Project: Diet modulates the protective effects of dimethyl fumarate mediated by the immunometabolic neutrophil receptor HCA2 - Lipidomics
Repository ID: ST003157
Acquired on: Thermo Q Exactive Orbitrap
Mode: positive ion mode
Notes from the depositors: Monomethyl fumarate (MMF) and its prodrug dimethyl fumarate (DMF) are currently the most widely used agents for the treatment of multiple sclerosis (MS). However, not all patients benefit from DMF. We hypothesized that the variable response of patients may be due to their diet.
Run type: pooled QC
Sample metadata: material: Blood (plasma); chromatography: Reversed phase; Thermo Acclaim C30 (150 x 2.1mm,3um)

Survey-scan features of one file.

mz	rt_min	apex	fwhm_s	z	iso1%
858.6925	17.56	6.1e5	16	1	58
599.5021	17.56	6.1e5	15	1	50
339.2826	17.56	6.0e5	8	-	-
984.7349	17.56	5.9e5	13	-	-
860.7314	17.56	5.9e5	10	-	-
740.6688	17.56	5.0e5	16	-	-
774.6362	17.56	4.9e5	13	-	-
690.5201	17.56	4.7e5	11	-	-
771.5673	17.56	4.6e5	8	1	73
975.5322	17.56	4.3e5	11	-	-
883.4988	17.56	3.8e5	13	-	-
1026.7831	17.56	3.2e5	13	-	-
755.6513	17.56	3.1e5	11	-	-
879.7414	17.61	5.3e6	13	1	75
757.5539	17.61	4.7e6	13	1	52
853.7262	17.61	4.4e6	13	1	63
914.7779	17.61	4.0e6	13	1	71
725.6379	17.61	3.2e6	10	-	-
726.6333	17.61	2.6e6	13	1	39
634.6471	17.61	2.3e6	11	1	33
856.7132	17.61	1.5e6	21	1	53
886.7449	17.61	1.4e6	10	1	58
1356.9771	17.61	1.3e6	8	-	-
962.7518	17.61	1.2e6	8	1	55
1424.1320	17.61	1.0e6	8	1	92
747.5223	17.61	9.5e5	13	1	44
1029.5022	17.61	7.3e5	13	1	48
597.4868	17.61	6.9e5	15	-	-
939.7863	17.61	6.8e5	10	-	-
339.0319	17.61	6.4e5	11	2	38
1314.1354	17.61	6.4e5	8	1	115
282.2779	17.61	5.1e5	8	-	-
664.4564	17.61	5.0e5	15	-	-
1176.8539	17.61	4.7e5	15	-	-
627.5330	17.61	3.7e5	15	-	-
904.7136	17.61	3.6e5	15	-	-
607.3905	17.61	2.6e5	17	-	-
1377.2050	17.65	7.4e6	9	1	102
919.7333	17.65	4.5e6	18	1	73
893.7187	17.65	3.8e6	18	1	66
888.7630	17.65	2.7e6	13	1	49
1398.1340	17.65	1.4e6	9	1	79
783.5710	17.65	8.7e5	12	-	-
989.7735	17.65	7.0e5	9	-	-
1001.3250	17.65	6.9e5	9	-	-
965.8071	17.65	6.6e5	18	-	-
988.7719	17.65	6.3e5	15	-	-
751.6531	17.65	4.0e5	11	-	-
936.7631	17.65	3.5e5	15	-	-
843.7014	17.65	3.4e5	20	-	-
878.6956	17.65	3.3e5	20	1	80
754.6514	17.65	2.9e5	13	-	-
813.6198	17.65	2.8e5	15	-	-
740.5193	17.65	2.8e5	8	-	-
951.4874	17.65	2.7e5	13	-	-
910.5202	17.65	2.6e5	11	-	-
411.3455	17.68	5.2e6	9	1	30
628.3728	17.68	3.9e6	11	1	36
731.5561	17.68	3.1e6	14	1	49
906.7158	17.68	1.0e6	9	-	-
465.3927	17.68	8.1e5	11	1	46
788.6515	17.68	5.9e5	15	1	55
908.7125	17.68	3.8e5	9	-	-
908.7884	17.68	2.9e5	16	-	-
1339.2055	17.72	1.4e6	9	1	89
1298.1408	17.72	1.1e6	16	1	86
1328.2078	17.72	7.4e5	9	-	-
911.6724	17.72	4.3e5	11	-	-
1408.1779	17.76	6.4e6	15	1	101
638.6437	17.76	2.3e6	11	1	47
660.6257	17.76	1.8e6	10	1	40
631.5625	17.76	1.3e6	11	1	37
1272.1261	17.76	1.2e6	11	1	93
1128.3139	17.76	1.0e6	8	1	109
608.6329	17.76	1.0e6	9	1	42
549.4871	17.76	8.8e5	11	1	46
620.6334	17.76	5.5e5	8	1	51
565.5544	17.76	4.2e5	10	-	-
630.6148	17.76	3.1e5	8	-	-
626.6075	17.76	2.9e5	8	-	-
1434.1949	17.80	2.9e6	8	1	88
605.5473	17.80	2.0e6	13	1	39
1324.1569	17.80	6.8e5	10	1	128
1380.2386	17.80	4.1e5	8	-	-
1350.1700	17.80	2.6e5	10	-	-
1028.8062	17.80	2.4e5	10	-	-
600.5913	17.80	2.3e5	10	-	-
1460.2110	17.83	5.0e6	8	1	96
757.5737	17.83	4.5e6	10	1	58
764.6752	17.83	1.8e6	10	1	49
523.4720	17.83	1.1e6	10	1	34
778.6652	17.83	7.8e5	10	1	48
777.6715	17.83	6.6e5	10	-	-
809.5870	17.83	5.2e5	12	-	-
719.6185	17.83	4.1e5	10	1	47
804.6826	17.83	4.0e5	25	1	54
830.6981	17.86	2.1e6	24	1	54
786.6595	17.86	1.7e6	12	1	56
791.6154	17.86	1.5e6	12	1	61
547.4718	17.86	9.8e5	12	1	35
